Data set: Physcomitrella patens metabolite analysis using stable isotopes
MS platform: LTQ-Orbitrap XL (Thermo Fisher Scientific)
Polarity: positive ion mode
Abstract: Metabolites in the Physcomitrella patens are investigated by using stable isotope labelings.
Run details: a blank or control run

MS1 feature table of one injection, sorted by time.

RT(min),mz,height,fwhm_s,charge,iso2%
37.74,328.248,7.1e3,122,-,-
37.74,443.268,6.0e3,38,-,-
37.74,646.380,6.0e3,10,-,-
37.74,349.259,4.5e3,23,-,-
37.74,1127.980,4.3e3,176,-,-
37.79,493.363,2.2e4,41,1,-
37.79,363.311,5.2e3,41,-,-
37.79,378.285,5.0e3,98,-,-
37.79,568.333,4.4e3,33,-,-
37.79,610.380,4.2e3,308,-,-
37.83,510.185,1.7e4,568,-,-
37.83,460.295,1.7e4,28,-,-
37.83,380.337,9.9e3,38,-,-
37.87,562.286,9.4e3,10,-,-
37.87,408.350,5.9e3,66,-,-
37.92,502.301,1.1e4,44,-,-
37.96,620.401,9.3e3,21,-,-
37.96,386.313,8.1e3,38,-,-
37.96,554.354,4.2e3,255,-,-
38.00,404.207,9.8e3,13,-,-
38.04,344.280,1.0e4,15,-,-
38.04,492.390,4.0e3,262,-,-
38.09,560.383,2.5e4,72,-,-
38.13,289.169,1.0e4,104,-,-
38.17,480.426,1.5e4,69,-,-
38.17,478.265,4.8e3,41,-,-
38.17,128.951,4.5e3,230,-,-
38.17,468.317,4.2e3,31,-,-
38.22,620.364,2.5e4,13,1,-
38.22,603.338,1.9e4,10,-,-
38.22,345.227,6.9e3,15,-,-
38.22,633.472,5.2e3,56,-,-
38.22,304.212,5.0e3,190,-,-
38.26,648.396,3.5e4,13,1,-
38.26,561.387,8.0e3,51,-,-
38.26,550.114,4.9e3,67,-,-
38.26,255.159,4.8e3,18,-,-
38.26,316.285,4.6e3,26,-,-
38.30,346.259,2.2e4,28,1,-
38.34,405.268,4.1e3,187,-,-
38.34,481.430,4.0e3,59,-,-
38.39,458.311,5.1e3,422,-,-
38.39,302.233,4.6e3,82,-,-
38.39,301.201,4.5e3,15,-,-
38.43,436.309,1.1e4,216,-,-
38.43,484.348,1.1e4,23,-,-
38.43,172.170,9.0e3,18,-,-
38.43,355.230,7.4e3,511,-,-
38.43,512.380,7.3e3,21,-,-
38.43,420.369,4.1e3,115,-,-
38.43,523.331,4.0e3,185,-,-
38.43,400.270,4.0e3,126,-,-
38.47,420.296,5.6e3,702,-,-
38.47,805.573,4.2e3,137,-,-
38.47,463.310,4.1e3,118,-,-
38.47,428.265,4.0e3,62,-,-
38.47,393.268,4.0e3,238,-,-
38.51,363.293,7.9e3,273,-,-
38.56,258.279,1.1e4,10,-,-
38.60,417.315,5.9e3,44,-,-
38.60,400.306,5.6e3,365,-,-
38.60,404.228,5.5e3,321,-,-
38.60,511.184,3.9e3,26,-,-
38.60,479.305,3.9e3,129,-,-
38.64,436.167,5.4e3,203,-,-
38.64,408.351,4.3e3,26,-,-
38.64,356.243,4.0e3,10,-,-
38.68,386.290,1.0e4,28,-,-
38.77,424.363,7.3e3,33,-,-
38.77,428.301,4.8e3,435,-,-
38.81,579.407,8.0e3,36,-,-
38.86,371.363,2.9e4,13,-,-
38.86,487.294,6.1e3,31,-,-
38.90,330.264,1.7e4,28,-,-
38.90,198.159,6.0e3,72,-,-
38.90,414.285,4.5e3,297,-,-
38.90,840.602,4.2e3,122,-,-
38.90,500.322,4.0e3,195,-,-
38.90,741.196,3.9e3,10,-,-
38.94,361.277,4.5e3,304,-,-
38.94,694.438,4.0e3,80,-,-
39.03,509.187,2.2e4,470,-,-
39.03,256.300,8.4e3,10,-,-
39.03,183.988,8.1e3,31,-,-
39.03,346.332,6.1e3,18,-,-
39.07,345.227,3.3e4,13,1,-
39.07,346.259,2.8e4,20,1,-
39.07,390.285,2.4e4,15,-,-
39.07,327.217,8.1e3,10,-,-
39.07,301.201,7.1e3,15,-,-
39.11,361.343,1.1e4,10,-,-
39.11,434.239,3.9e3,46,-,-
39.15,604.409,1.3e4,69,-,-
39.15,316.285,8.6e3,18,-,-
39.15,409.263,5.3e3,93,-,-
39.20,292.248,1.9e4,15,-,-
39.20,443.279,6.3e3,13,-,-
39.20,424.291,6.3e3,519,-,-
39.28,478.265,3.8e3,64,-,-
39.32,468.390,6.3e3,36,-,-
39.32,605.413,4.5e3,49,-,-
39.37,329.005,1.4e4,21,-,-
39.37,331.002,5.1e3,10,-,-
39.37,651.472,4.2e3,59,-,-
39.37,110.522,3.9e3,23,-,-
39.41,576.378,2.9e4,36,1,-
39.41,327.008,1.4e4,21,-,-
39.41,524.452,8.8e3,74,-,-
39.41,183.988,7.5e3,26,-,-
39.41,374.063,5.0e3,10,-,-
39.41,452.286,4.4e3,56,-,-
39.45,259.029,4.0e3,26,-,-
39.50,496.421,2.1e4,39,1,-
39.50,416.264,7.0e3,241,-,-
39.50,306.191,6.7e3,244,-,-
39.50,578.318,4.0e3,41,-,-
39.54,325.321,1.7e4,10,-,-
39.54,271.653,5.1e3,64,-,-
39.54,394.280,4.9e3,331,-,-
39.54,524.307,4.3e3,46,-,-
39.54,516.353,3.9e3,15,-,-
39.54,622.417,3.8e3,31,-,-
39.58,432.238,1.4e4,10,-,-
39.58,566.354,3.9e3,185,-,-
39.62,296.295,1.4e4,10,-,-
39.62,402.304,9.7e3,172,-,-
39.71,420.314,2.7e4,188,-,-
39.71,183.988,6.2e3,21,-,-
39.75,270.316,6.0e3,10,-,-
39.75,407.338,5.6e3,253,-,-
39.75,358.249,4.9e3,171,-,-
39.80,388.306,7.1e3,51,-,-
39.84,339.235,4.4e3,182,-,-
39.88,357.246,2.4e4,187,-,-
39.88,300.253,2.0e4,18,-,-
39.93,421.318,1.6e4,15,-,-
39.93,620.404,1.5e4,39,1,-
39.93,540.447,1.1e4,41,1,-
39.93,255.196,7.5e3,15,-,-
39.93,271.652,5.7e3,13,-,-
39.93,658.235,5.1e3,108,-,-
39.93,592.333,4.9e3,346,-,-
39.97,648.435,6.9e3,57,-,-
39.97,144.982,4.2e3,41,-,-
39.97,328.248,4.1e3,23,-,-
39.97,269.211,3.9e3,33,-,-
40.01,375.294,4.6e3,121,-,-
40.01,187.126,3.9e3,95,-,-
40.05,554.317,6.9e3,59,-,-
40.10,288.217,6.2e3,18,-,-
40.10,538.359,4.5e3,281,-,-
40.14,584.473,6.3e3,39,-,-
40.14,568.479,4.1e3,64,-,-
40.14,632.401,4.0e3,95,-,-
40.18,352.306,2.9e4,23,1,-
40.18,681.457,4.9e3,28,-,-
40.23,307.248,1.3e4,23,-,-
40.23,183.988,6.3e3,21,-,-
40.23,324.274,5.6e3,15,-,-
40.23,358.223,4.3e3,62,-,-
40.27,391.109,2.6e4,379,-,-
40.27,452.358,7.8e3,26,-,-
40.31,424.327,1.4e4,18,-,-
40.31,664.430,8.8e3,39,-,-
40.31,416.337,5.7e3,265,-,-
40.31,198.155,5.6e3,131,-,-
40.35,650.375,4.3e3,247,-,-
40.40,574.359,6.0e3,59,-,-
40.40,442.293,4.2e3,54,-,-
40.44,753.514,2.8e4,36,1,-
40.44,464.395,7.7e3,124,-,-
40.44,725.483,6.4e3,36,-,-
40.44,302.233,6.3e3,18,-,-
40.44,149.023,4.1e3,199,-,-
40.48,344.316,1.4e4,85,-,-
40.48,510.291,4.0e3,193,-,-
40.53,432.238,6.7e3,21,-,-
40.53,798.544,5.4e3,41,-,-
40.53,708.455,4.5e3,28,-,-
40.53,391.252,4.4e3,51,-,-
40.53,692.461,4.3e3,46,-,-
40.53,590.390,4.1e3,201,-,-
40.57,737.520,2.6e4,69,1,-
40.57,841.567,8.2e3,36,-,-
40.57,183.988,6.5e3,15,-,-
40.57,172.977,5.7e3,111,-,-
40.57,449.294,5.7e3,160,-,-
40.57,769.509,5.6e3,36,-,-
40.57,259.029,5.5e3,90,-,-
40.57,486.306,5.2e3,384,-,-
40.57,374.218,4.1e3,82,-,-
40.57,422.239,3.9e3,116,-,-
40.61,280.126,1.0e4,499,-,-
40.61,434.311,9.9e3,255,-,-
40.61,360.275,7.1e3,72,-,-
40.61,360.202,4.0e3,100,-,-
40.65,797.541,1.4e4,41,-,-
40.65,356.280,1.2e4,385,-,-
40.65,813.536,6.0e3,31,-,-
40.65,205.017,4.4e3,257,-,-
